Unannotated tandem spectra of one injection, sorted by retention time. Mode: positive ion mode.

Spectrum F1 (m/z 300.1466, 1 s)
125.1243 : 0.06
169.1081 : 0.16
180.1509 : 0.08
223.2294 : 0.09
244.0656 : 0.11
268.3185 : 0.13
269.2038 : 0.06
273.2630 : 0.05
283.1947 : 1.00

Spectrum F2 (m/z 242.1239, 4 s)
121.0966 : 0.09
142.1222 : 0.15
184.2148 : 0.06
196.2168 : 0.11
200.2183 : 0.08
206.2267 : 0.09
224.2346 : 1.00
225.1976 : 0.80

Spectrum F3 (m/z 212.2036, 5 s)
136.1214 : 0.29
141.1548 : 0.05
153.1545 : 0.50
170.1448 : 0.11
194.2462 : 0.57
195.2167 : 1.00

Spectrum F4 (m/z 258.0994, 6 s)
110.0065 : 0.02
118.9871 : 0.02
135.9735 : 0.02
173.8764 : 0.02
229.9293 : 0.02
246.8588 : 0.02
258.0972 : 1.00

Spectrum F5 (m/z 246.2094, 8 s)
161.1570 : 0.94
169.1648 : 0.08
188.1296 : 0.06
213.9969 : 1.00

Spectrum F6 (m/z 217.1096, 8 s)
110.9794 : 0.14
128.0776 : 0.10
129.0659 : 0.17
155.1190 : 0.83
158.1674 : 0.07
173.1469 : 1.00
198.1836 : 0.05
199.1075 : 0.57

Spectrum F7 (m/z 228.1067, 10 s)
120.9278 : 0.03
149.1722 : 0.03
160.9634 : 0.03
180.0381 : 0.03
185.8743 : 0.03
219.1759 : 0.03
228.1062 : 1.00

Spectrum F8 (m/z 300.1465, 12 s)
81.0844 : 0.08
88.0770 : 0.05
112.1367 : 0.08
117.1072 : 0.05
139.1151 : 0.11
151.1736 : 0.05
199.1319 : 0.09
200.0742 : 0.04
239.0935 : 0.04
240.1411 : 0.11
241.1367 : 0.13
247.2245 : 0.07
255.1189 : 0.04
268.3127 : 0.35
269.2811 : 0.14
273.2559 : 0.12
282.2640 : 0.57
283.1993 : 1.00
284.0348 : 0.09

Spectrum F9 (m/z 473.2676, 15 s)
156.0341 : 0.10
177.2279 : 0.19
181.1118 : 0.38
231.1105 : 0.07
251.0934 : 0.23
263.2034 : 0.16
306.2706 : 0.09
315.1249 : 0.06
316.9398 : 0.12
332.9426 : 0.24
341.2064 : 0.07
356.3301 : 0.19
357.6915 : 0.33
390.9928 : 0.36
413.2708 : 1.00
415.3857 : 0.95
446.0439 : 0.14
455.4908 : 0.15
456.4454 : 0.22

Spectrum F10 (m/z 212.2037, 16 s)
69.9726 : 0.05
72.0908 : 1.00
136.0853 : 0.14
140.1416 : 0.47
141.1098 : 0.24
142.0746 : 0.08
150.1264 : 0.76
152.1801 : 0.91
153.1859 : 0.40
176.1790 : 0.31
179.2168 : 0.39
180.1238 : 0.17
194.1740 : 0.23

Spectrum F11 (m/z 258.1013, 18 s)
113.0651 : 0.02
123.9289 : 0.02
128.1596 : 0.02
147.1496 : 0.02
210.1783 : 0.02
258.0974 : 1.00

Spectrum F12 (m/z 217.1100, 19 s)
83.0469 : 0.10
111.0354 : 0.27
129.0776 : 0.15
155.1140 : 0.81
156.9243 : 0.16
173.1824 : 0.62
183.0655 : 0.13
199.2282 : 1.00

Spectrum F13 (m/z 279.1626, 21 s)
133.1129 : 0.04
149.0499 : 0.14
167.0076 : 0.11
179.0878 : 0.04
203.9373 : 0.06
205.0316 : 1.00
261.2260 : 0.53
262.2235 : 0.05

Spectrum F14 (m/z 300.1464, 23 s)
95.1169 : 0.12
142.0577 : 0.13
156.1796 : 0.11
167.1199 : 0.05
170.0444 : 0.04
213.1572 : 0.06
222.1548 : 0.09
228.2207 : 0.09
232.0015 : 0.08
243.1678 : 0.07
255.2595 : 0.05
257.1986 : 0.16
263.0645 : 0.05
268.2607 : 0.50
268.9944 : 0.05
272.2498 : 0.15
282.3057 : 0.42
283.2177 : 1.00

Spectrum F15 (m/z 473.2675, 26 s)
175.0828 : 0.32
209.2094 : 0.12
257.1971 : 0.28
285.1222 : 0.10
303.1284 : 0.29
315.1400 : 0.43
325.2899 : 0.35
339.2668 : 0.18
353.3763 : 0.90
386.2463 : 0.14
388.0336 : 0.14
390.9428 : 0.49
392.2617 : 0.38
397.6570 : 0.20
402.3065 : 0.27
405.0927 : 0.22
405.8438 : 0.82
413.6671 : 0.51
415.1875 : 0.37
429.2076 : 0.12
446.4038 : 0.45
455.5289 : 1.00

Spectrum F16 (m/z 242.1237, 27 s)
80.8763 : 0.07
111.0866 : 0.15
136.1678 : 0.19
164.0201 : 0.18
200.2254 : 0.14
207.1720 : 0.18
224.1921 : 0.85
225.1966 : 1.00

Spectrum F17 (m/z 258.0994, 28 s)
115.0740 : 0.02
154.8612 : 0.02
258.0975 : 1.00

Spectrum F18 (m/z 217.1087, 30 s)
109.1249 : 0.05
111.0716 : 0.17
130.1053 : 0.05
155.0780 : 0.83
158.0895 : 0.05
173.1380 : 1.00
199.1773 : 0.51

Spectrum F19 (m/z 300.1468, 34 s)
108.9009 : 0.11
127.0723 : 0.09
128.1011 : 0.05
205.1025 : 0.07
241.9276 : 0.11
268.3301 : 0.41
269.2875 : 0.27
273.1943 : 0.07
282.2506 : 0.34
283.2331 : 1.00

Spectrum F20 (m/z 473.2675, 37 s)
165.0535 : 0.15
193.0060 : 0.17
220.2175 : 0.10
251.2739 : 0.14
297.9922 : 0.21
301.1021 : 0.16
314.8156 : 0.07
330.1490 : 0.05
333.1019 : 0.05
339.0148 : 0.10
340.6906 : 0.23
354.9897 : 0.14
357.2295 : 0.07
391.0056 : 0.27
407.0315 : 0.05
412.9763 : 1.00
413.8266 : 0.07
415.0359 : 0.21
437.3512 : 0.24
455.1909 : 0.28
456.2222 : 0.07

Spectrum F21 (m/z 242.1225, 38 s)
195.9696 : 0.07
224.2202 : 0.52
225.2314 : 1.00

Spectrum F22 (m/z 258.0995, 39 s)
90.1188 : 0.02
110.1416 : 0.02
119.1315 : 0.02
136.1583 : 0.02
140.9997 : 0.02
209.2125 : 0.02
231.8954 : 0.02
252.1482 : 0.02
258.0975 : 1.00

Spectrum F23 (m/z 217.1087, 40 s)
129.1056 : 0.11
155.1904 : 0.48
173.1404 : 1.00
175.9438 : 0.16
199.1404 : 0.71

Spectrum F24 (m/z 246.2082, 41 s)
102.0965 : 0.11
123.7921 : 0.17
138.5753 : 0.14
188.1290 : 0.04
189.1739 : 0.18
228.2946 : 1.00
231.2958 : 0.44

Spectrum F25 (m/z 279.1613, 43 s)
109.0883 : 0.09
111.0725 : 0.11
123.1107 : 0.11
137.1645 : 0.09
147.1742 : 0.14
149.0629 : 0.31
155.1689 : 0.07
169.1863 : 0.43
196.9707 : 0.06
201.2473 : 0.07
205.0318 : 1.00
208.1348 : 0.10
219.2395 : 0.13
221.0656 : 0.39
243.2868 : 0.24
262.2828 : 0.17

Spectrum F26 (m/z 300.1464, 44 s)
137.1747 : 0.08
197.2425 : 0.14
231.2672 : 0.08
242.2791 : 0.14
256.9759 : 0.09
259.0920 : 0.48
265.1990 : 0.29
272.1502 : 0.12
282.3111 : 1.00

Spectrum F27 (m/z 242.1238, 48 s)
109.0488 : 0.15
142.1489 : 0.37
186.1256 : 0.12
196.1231 : 0.06
206.2531 : 0.06
207.1971 : 0.06
225.2026 : 1.00

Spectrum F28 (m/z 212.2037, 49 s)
123.1239 : 0.10
126.0838 : 0.07
142.1279 : 0.05
150.1220 : 0.19
152.1926 : 1.00
166.2019 : 0.09
178.1749 : 0.72
178.8989 : 0.33
180.2312 : 0.29

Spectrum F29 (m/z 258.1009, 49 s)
101.1089 : 0.02
135.1369 : 0.02
202.8675 : 0.02
258.0974 : 1.00

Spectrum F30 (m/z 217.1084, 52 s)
128.1522 : 0.07
129.0449 : 0.07
155.1073 : 0.41
173.0807 : 0.44
181.2253 : 0.08
199.1532 : 1.00

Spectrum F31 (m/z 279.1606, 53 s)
87.0106 : 0.06
115.0683 : 0.06
119.0558 : 0.12
134.9940 : 0.06
139.0530 : 0.08
149.1146 : 0.63
153.1390 : 0.09
165.0890 : 0.11
179.1862 : 0.12
183.2105 : 0.22
190.1352 : 0.16
191.1986 : 0.11
197.0121 : 0.10
205.0727 : 1.00
219.0123 : 0.33
221.1281 : 0.16
233.0248 : 0.07
247.0331 : 0.06
261.2224 : 0.38

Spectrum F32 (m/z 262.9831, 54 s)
119.1357 : 0.13
141.1706 : 0.38
151.1467 : 0.15
181.0609 : 0.44
204.8585 : 0.22
245.2522 : 1.00

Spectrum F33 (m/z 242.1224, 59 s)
59.9533 : 0.06
142.1699 : 0.05
167.0341 : 0.04
207.1694 : 0.44
224.1955 : 1.00
225.1647 : 0.85

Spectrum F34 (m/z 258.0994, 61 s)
95.8835 : 0.02
118.8507 : 0.02
119.0572 : 0.02
119.9723 : 0.02
161.8459 : 0.02
201.9851 : 0.02
222.0815 : 0.02
258.0974 : 1.00

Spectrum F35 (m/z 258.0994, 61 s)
89.0905 : 0.05
123.1647 : 0.21
240.2113 : 1.00
241.2024 : 0.34

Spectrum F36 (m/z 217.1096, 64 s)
111.0836 : 0.09
129.1463 : 0.07
130.0764 : 0.06
143.1330 : 0.08
155.0909 : 0.37
158.0052 : 0.08
173.1338 : 1.00
199.0923 : 0.59

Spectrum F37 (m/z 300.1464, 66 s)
75.0101 : 0.04
125.0679 : 0.07
137.1040 : 0.10
157.0839 : 0.07
169.0973 : 0.07
185.1467 : 0.04
193.2281 : 0.19
243.2718 : 0.06
264.1833 : 0.09
282.3166 : 1.00
283.2190 : 0.41

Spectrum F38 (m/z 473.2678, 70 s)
165.1057 : 0.04
175.0120 : 0.10
216.0769 : 0.07
256.3116 : 0.06
310.7793 : 0.17
329.0754 : 0.12
357.3414 : 0.35
385.2117 : 0.16
388.2224 : 0.23
389.1682 : 0.04
391.0754 : 0.17
395.4634 : 0.08
413.1120 : 0.22
415.0352 : 1.00
428.9701 : 0.21
430.8206 : 0.50
456.1872 : 0.07

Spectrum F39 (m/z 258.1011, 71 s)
142.1189 : 0.02
165.1593 : 0.02
169.0617 : 0.02
216.8665 : 0.02
258.0975 : 1.00

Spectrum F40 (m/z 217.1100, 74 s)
109.1459 : 0.04
130.1117 : 0.04
155.0967 : 0.54
158.1506 : 0.21
173.1730 : 0.77
199.0811 : 1.00
200.2429 : 0.16

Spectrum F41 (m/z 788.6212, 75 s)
184.0424 : 1.00
524.6006 : 0.05
603.7949 : 0.09
707.0614 : 0.19
729.0722 : 0.07
730.8959 : 0.12
744.1169 : 0.09
758.1010 : 0.10
759.0285 : 0.09
770.7613 : 0.08

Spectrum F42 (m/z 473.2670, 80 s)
179.1124 : 0.14
197.1641 : 0.43
207.1926 : 0.28
221.1214 : 0.20
269.2033 : 0.07
341.1633 : 0.32
388.0506 : 0.13
391.3221 : 0.21
413.0912 : 0.51
413.9978 : 0.18
415.3871 : 0.83
428.9863 : 0.43
437.0876 : 0.14
446.2024 : 0.15
455.2750 : 0.35
456.1464 : 1.00
456.9464 : 0.29
462.0462 : 0.63

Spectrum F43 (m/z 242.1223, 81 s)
90.8780 : 0.01
94.9490 : 0.01
106.0652 : 0.02
126.1140 : 0.02
198.2427 : 0.02
205.2446 : 0.02
207.1384 : 0.03
208.1501 : 0.01
210.9139 : 0.01
242.1220 : 1.00

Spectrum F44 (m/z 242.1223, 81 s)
81.0999 : 0.06
104.0362 : 0.13
154.1776 : 0.06
173.9850 : 0.11
180.9938 : 0.15
207.1531 : 0.21
224.2711 : 0.69
225.2813 : 1.00

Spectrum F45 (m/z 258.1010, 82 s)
90.9554 : 0.02
94.8920 : 0.02
108.0036 : 0.02
148.0411 : 0.02
154.8387 : 0.02
161.8471 : 0.02
258.0976 : 1.00

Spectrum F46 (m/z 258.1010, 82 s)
156.2061 : 0.05
157.0617 : 0.30
184.0279 : 0.25
186.0338 : 0.13
240.2349 : 1.00
241.1560 : 0.84

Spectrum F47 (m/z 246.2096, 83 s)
127.3630 : 0.19
138.1142 : 0.10
165.0128 : 0.22
176.3010 : 0.43
189.1745 : 0.18
201.3647 : 0.07
228.3109 : 1.00

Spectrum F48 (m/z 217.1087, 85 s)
89.1010 : 0.05
111.0482 : 0.19
130.1192 : 0.12
135.1165 : 0.08
155.1524 : 0.69
157.9725 : 0.22
161.1130 : 0.11
173.1353 : 1.00
175.9978 : 0.07
199.1624 : 0.70

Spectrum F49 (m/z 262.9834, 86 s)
104.9980 : 0.48
127.0907 : 0.17
149.1115 : 0.34
151.1987 : 1.00
167.1950 : 0.32
204.2377 : 0.47
221.0576 : 0.28
227.2271 : 0.13
244.1934 : 0.14

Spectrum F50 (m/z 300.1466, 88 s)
215.0200 : 0.08
231.2896 : 0.06
240.2455 : 0.14
240.9197 : 0.12
243.2581 : 0.13
268.3222 : 0.69
273.2611 : 0.30
282.2354 : 0.39
283.2388 : 1.00

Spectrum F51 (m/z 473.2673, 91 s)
127.0933 : 0.05
253.1945 : 0.07
255.2785 : 0.07
320.9395 : 0.20
333.3398 : 0.07
341.3805 : 0.10
381.3617 : 0.18
384.3828 : 0.28
385.2857 : 0.31
387.0947 : 0.22
390.9774 : 0.10
399.2575 : 0.31
429.1742 : 0.18
455.3313 : 1.00
456.3885 : 0.11

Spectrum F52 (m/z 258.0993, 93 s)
92.9193 : 0.02
108.9127 : 0.02
134.0531 : 0.02
138.9299 : 0.02
140.9593 : 0.02
170.0984 : 0.02
171.8630 : 0.02
225.0419 : 0.02
250.1119 : 0.02
258.0974 : 1.00

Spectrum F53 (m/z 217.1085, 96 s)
155.1400 : 0.58
158.0003 : 0.07
171.2106 : 0.08
173.1495 : 0.50
189.1921 : 0.09
199.1078 : 1.00

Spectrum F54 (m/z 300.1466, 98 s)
123.0926 : 0.05
143.1703 : 0.08
225.2062 : 0.11
240.9182 : 0.04
242.2704 : 0.04
265.2118 : 0.37
268.1377 : 0.18
269.8445 : 0.10
273.2660 : 0.11
281.7364 : 0.05
283.2502 : 1.00

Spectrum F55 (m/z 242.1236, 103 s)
60.0818 : 0.41
69.0386 : 0.28
81.0398 : 0.15
166.1922 : 0.32
205.2136 : 0.35
207.2082 : 1.00
225.2583 : 0.35

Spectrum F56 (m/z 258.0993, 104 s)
108.1113 : 0.02
114.9405 : 0.02
122.8654 : 0.02
151.9306 : 0.02
170.7874 : 0.02
181.1205 : 0.02
192.0759 : 0.02
235.0729 : 0.02
242.0953 : 0.02
258.0970 : 1.00

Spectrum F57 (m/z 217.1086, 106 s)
111.1520 : 0.23
125.1264 : 0.09
129.8349 : 0.06
135.0289 : 0.09
155.1726 : 0.39
156.2000 : 0.05
157.1750 : 0.05
158.0836 : 0.22
159.1948 : 0.06
173.1489 : 0.86
199.1450 : 1.00
200.1151 : 0.07

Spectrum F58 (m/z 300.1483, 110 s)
81.9885 : 0.05
142.1885 : 0.16
180.1230 : 0.06
200.1243 : 0.04
226.1927 : 0.08
240.2355 : 0.05
241.2630 : 0.14
254.3016 : 0.05
264.2775 : 0.11
265.2700 : 0.05
270.1632 : 0.09
273.3277 : 0.06
282.2865 : 0.71
283.3474 : 1.00

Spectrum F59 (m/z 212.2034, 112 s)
127.0682 : 0.16
136.0808 : 0.36
138.1450 : 0.20
140.1565 : 0.54
153.1628 : 0.55
179.1771 : 0.21
184.1091 : 0.17
194.1771 : 0.47
195.1294 : 1.00

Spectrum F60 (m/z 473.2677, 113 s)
131.0666 : 0.21
211.0977 : 0.20
253.1668 : 0.06
256.2489 : 0.29
321.1235 : 0.23
341.1751 : 0.15
353.1507 : 0.37
356.4214 : 0.36
377.2955 : 0.21
385.2083 : 0.12
387.9730 : 0.49
390.9525 : 0.70
413.2968 : 0.13
415.0247 : 0.71
428.7391 : 0.15
439.2804 : 0.50
455.3861 : 1.00

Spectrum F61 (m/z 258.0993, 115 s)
94.9263 : 0.02
102.9108 : 0.02
258.0974 : 1.00

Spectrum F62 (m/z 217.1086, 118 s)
89.0408 : 0.21
111.1478 : 0.14
130.1112 : 0.11
143.1767 : 0.23
155.0304 : 0.44
173.1453 : 0.70
199.1573 : 1.00
200.2414 : 0.04

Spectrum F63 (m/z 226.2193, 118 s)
138.1651 : 0.25
152.1829 : 0.23
167.1105 : 0.43
180.1940 : 0.48
181.0720 : 0.16
183.9918 : 0.07
193.2048 : 0.50
194.1478 : 0.08
208.1944 : 1.00
209.1985 : 0.46

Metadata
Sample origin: Homo sapiens
Acquired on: LTQ Orbitrap Velos
This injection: time: 48 h; strain: HEK293T; treatment: viral protein NSP1 plasmid; material: cells
Title: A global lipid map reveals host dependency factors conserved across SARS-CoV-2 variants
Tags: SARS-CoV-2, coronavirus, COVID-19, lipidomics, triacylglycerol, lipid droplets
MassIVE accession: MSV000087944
